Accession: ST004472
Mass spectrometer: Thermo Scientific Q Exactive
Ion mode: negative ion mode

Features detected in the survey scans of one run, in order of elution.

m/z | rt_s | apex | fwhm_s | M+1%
447.984 | 472 | 1.5e5 | 26 | -
141.029 | 472 | 1.5e5 | 3 | -
732.664 | 472 | 1.5e5 | 8 | -
70.965 | 472 | 1.5e5 | 3 | -
840.667 | 472 | 1.4e5 | 14 | -
392.984 | 472 | 1.2e5 | 25 | -
72.962 | 472 | 1.2e5 | 3 | -
178.949 | 472 | 1.9e5 | 47 | -
176.952 | 472 | 1.6e5 | 46 | -
463.654 | 472 | 2.5e5 | 32 | -
765.337 | 472 | 1.8e5 | 10 | -
802.669 | 472 | 1.5e5 | 34 | -
382.486 | 472 | 8.9e5 | 47 | -
408.987 | 472 | 7.6e5 | 47 | -
694.000 | 472 | 5.8e5 | 46 | 22
302.981 | 472 | 5.3e5 | 48 | -
434.490 | 472 | 3.7e5 | 48 | -
462.323 | 472 | 2.6e5 | 22 | -
518.654 | 472 | 2.5e5 | 40 | -
676.998 | 472 | 2.3e5 | 12 | -
730.667 | 472 | 1.9e5 | 19 | -
606.993 | 472 | 1.5e5 | 3 | -
607.659 | 472 | 1.3e5 | 2 | -
486.495 | 472 | 1.1e5 | 46 | -
625.325 | 472 | 1.1e5 | 3 | -
159.085 | 472 | 1.1e5 | 36 | -
91.967 | 473 | 8.0e5 | 48 | -
517.989 | 473 | 6.4e5 | 48 | -
275.481 | 473 | 3.9e5 | 47 | -
276.479 | 473 | 3.7e5 | 48 | -
426.322 | 473 | 3.6e5 | 46 | -
836.673 | 473 | 2.9e5 | 43 | -
514.993 | 473 | 2.3e5 | 48 | 142
782.339 | 473 | 2.0e5 | 14 | -
391.652 | 473 | 1.3e5 | 20 | -
392.318 | 473 | 1.2e5 | 30 | -
208.061 | 473 | 1.1e5 | 8 | -
498.990 | 473 | 8.6e5 | 46 | -
411.983 | 473 | 6.7e5 | 48 | -
730.001 | 473 | 2.1e5 | 27 | -
386.480 | 473 | 1.8e5 | 30 | -
498.324 | 473 | 7.6e5 | 45 | -
428.319 | 473 | 4.5e5 | 44 | -
127.943 | 474 | 7.5e5 | 48 | -
427.653 | 474 | 5.1e5 | 43 | -
783.670 | 474 | 2.6e5 | 40 | -
839.336 | 474 | 2.4e5 | 23 | -
274.482 | 474 | 2.3e5 | 48 | -
836.506 | 474 | 1.6e5 | 5 | -
488.492 | 474 | 5.0e5 | 48 | -
496.993 | 474 | 4.5e5 | 44 | -
385.481 | 474 | 3.5e5 | 47 | -
466.983 | 474 | 3.4e5 | 48 | -
428.984 | 474 | 3.2e5 | 40 | -
425.656 | 474 | 2.0e5 | 40 | -
838.504 | 474 | 2.0e5 | 8 | 58
329.981 | 474 | 1.3e5 | 26 | -
800.006 | 474 | 1.2e5 | 6 | -
330.979 | 474 | 1.1e5 | 6 | -
693.335 | 474 | 4.7e5 | 45 | -
517.323 | 474 | 4.1e5 | 46 | -
840.002 | 474 | 2.8e5 | 20 | -
447.318 | 474 | 2.5e5 | 10 | -
570.992 | 474 | 1.8e5 | 23 | -
677.664 | 474 | 1.6e5 | 11 | -
430.316 | 474 | 1.5e5 | 10 | -
110.917 | 475 | 4.6e5 | 47 | -
359.978 | 475 | 2.4e5 | 46 | -
658.665 | 475 | 1.9e5 | 22 | -
568.995 | 475 | 1.6e5 | 48 | -
445.987 | 475 | 4.8e5 | 41 | -
801.338 | 475 | 1.9e5 | 9 | -
676.332 | 475 | 1.7e5 | 16 | -
461.657 | 475 | 1.5e5 | 18 | -
767.999 | 475 | 1.5e5 | 5 | -
87.999 | 475 | 1.1e5 | 9 | -
146.967 | 475 | 4.1e5 | 48 | -
411.317 | 475 | 1.8e5 | 24 | -
569.993 | 475 | 1.4e5 | 16 | -
141.973 | 475 | 1.1e5 | 40 | -
196.973 | 476 | 1.4e5 | 45 | -
802.004 | 476 | 2.1e5 | 21 | -
140.922 | 476 | 1.4e5 | 9 | -
142.918 | 476 | 1.4e5 | 9 | -
70.926 | 476 | 1.3e5 | 10 | -
595.496 | 476 | 1.6e5 | 28 | -
128.035 | 477 | 4.4e5 | 32 | -
356.482 | 477 | 1.1e5 | 33 | -
208.065 | 477 | 1.9e5 | 8 | -
263.113 | 477 | 1.5e5 | 10 | -
137.024 | 479 | 1.6e5 | 8 | -
152.002 | 480 | 3.6e5 | 8 | -
256.039 | 480 | 3.3e5 | 7 | 11
171.004 | 480 | 1.7e5 | 34 | -
93.034 | 480 | 1.7e5 | 8 | -
167.989 | 481 | 1.4e5 | 10 | -
258.921 | 481 | 1.4e5 | 6 | -
79.957 | 481 | 1.3e5 | 29 | -
145.050 | 481 | 1.2e5 | 22 | -
231.992 | 481 | 3.6e5 | 8 | -
198.954 | 481 | 2.2e5 | 7 | -
146.008 | 481 | 1.2e5 | 9 | -
330.918 | 482 | 2.2e5 | 4 | 32
108.902 | 482 | 1.1e5 | 32 | -
128.892 | 482 | 3.3e5 | 10 | -
312.908 | 482 | 1.2e5 | 6 | 25
148.007 | 482 | 1.2e5 | 6 | -
96.922 | 483 | 2.0e5 | 58 | -
303.146 | 483 | 7.7e5 | 10 | 16
130.889 | 483 | 3.3e5 | 9 | 15
208.934 | 483 | 4.8e5 | 5 | -
190.037 | 483 | 4.8e5 | 23 | -
115.003 | 483 | 3.7e5 | 18 | -
168.066 | 483 | 3.1e5 | 16 | 9
210.931 | 483 | 1.9e5 | 6 | -
261.087 | 483 | 1.8e5 | 7 | 16
137.986 | 483 | 1.6e5 | 10 | -
140.986 | 484 | 3.7e5 | 9 | -
98.024 | 484 | 3.0e5 | 42 | -
130.957 | 484 | 1.5e5 | 67 | -
99.008 | 484 | 1.2e5 | 7 | -
235.072 | 484 | 6.3e5 | 6 | -
191.082 | 484 | 4.5e5 | 8 | -
94.965 | 484 | 2.0e5 | 11 | -
319.139 | 485 | 8.3e5 | 10 | -
411.107 | 485 | 4.4e5 | 10 | 20
193.013 | 485 | 3.6e5 | 12 | -
322.149 | 485 | 1.2e5 | 9 | 37
325.159 | 486 | 3.9e5 | 9 | -
355.116 | 486 | 1.8e5 | 8 | 19
114.031 | 486 | 1.6e5 | 13 | -
261.097 | 486 | 1.5e5 | 7 | -
115.040 | 486 | 4.2e5 | 49 | -
80.965 | 486 | 4.1e5 | 19 | -
320.143 | 486 | 1.5e5 | 9 | 35
195.010 | 486 | 1.3e5 | 12 | -
293.077 | 486 | 1.2e5 | 9 | -
116.972 | 487 | 4.2e5 | 43 | -
85.029 | 487 | 2.8e5 | 17 | -
274.002 | 487 | 2.1e5 | 9 | -
413.104 | 487 | 1.4e5 | 11 | -
272.034 | 487 | 1.0e5 | 12 | -
105.989 | 488 | 5.8e5 | 46 | -
224.067 | 488 | 3.9e5 | 19 | -
226.012 | 488 | 2.6e5 | 26 | -
130.996 | 488 | 2.4e5 | 20 | -
227.067 | 488 | 2.2e5 | 14 | -
276.977 | 488 | 2.2e5 | 10 | -
297.031 | 488 | 2.0e5 | 11 | -
71.013 | 488 | 1.8e5 | 44 | -
205.049 | 488 | 1.5e5 | 17 | -
321.112 | 488 | 1.2e5 | 7 | -
128.999 | 488 | 3.4e5 | 19 | -
225.025 | 488 | 2.5e5 | 26 | -
110.975 | 488 | 2.2e5 | 17 | -
195.088 | 488 | 1.3e5 | 12 | -
111.008 | 488 | 1.1e5 | 34 | -
201.802 | 489 | 3.6e5 | 6 | -
158.846 | 489 | 3.0e5 | 3 | -
223.028 | 489 | 2.7e5 | 25 | -
191.019 | 489 | 2.6e5 | 14 | -
153.868 | 489 | 2.0e5 | 17 | -
187.860 | 489 | 1.9e5 | 4 | -
193.815 | 489 | 1.7e5 | 9 | -
243.098 | 489 | 1.3e5 | 12 | -
189.857 | 489 | 1.1e5 | 5 | -
148.040 | 489 | 2.1e5 | 17 | -
159.905 | 489 | 2.0e5 | 11 | -
142.998 | 489 | 8.9e5 | 23 | -
208.985 | 490 | 8.1e5 | 20 | 8
194.045 | 490 | 3.4e5 | 19 | -
150.056 | 490 | 2.2e5 | 18 | -
192.030 | 490 | 2.1e5 | 14 | -
175.001 | 490 | 1.7e5 | 27 | -
262.058 | 490 | 1.3e5 | 13 | -
170.023 | 490 | 1.3e5 | 6 | -
220.032 | 490 | 1.2e5 | 9 | -
213.051 | 490 | 1.1e5 | 19 | -
305.056 | 490 | 3.4e5 | 13 | 24
186.924 | 490 | 2.3e5 | 10 | -
329.152 | 490 | 2.0e5 | 13 | -
246.056 | 490 | 1.5e5 | 23 | -
135.894 | 490 | 1.5e5 | 24 | -
296.028 | 490 | 1.4e5 | 18 | -
294.032 | 490 | 4.0e5 | 17 | -
341.032 | 490 | 2.2e5 | 11 | -
373.034 | 490 | 1.7e5 | 10 | -
155.865 | 490 | 1.3e5 | 13 | -
233.016 | 490 | 1.2e5 | 16 | -
435.151 | 490 | 1.0e5 | 11 | -
173.009 | 491 | 2.4e5 | 22 | -
87.045 | 491 | 2.4e5 | 60 | -
258.055 | 491 | 8.7e5 | 20 | -
210.044 | 492 | 1.1e5 | 5 | -
73.029 | 492 | 7.3e5 | 63 | -
118.969 | 492 | 1.4e5 | 37 | -
136.891 | 494 | 4.1e5 | 26 | -
210.045 | 495 | 1.1e5 | 4 | -
83.025 | 496 | 4.7e5 | 46 | -
255.118 | 496 | 3.7e5 | 9 | -
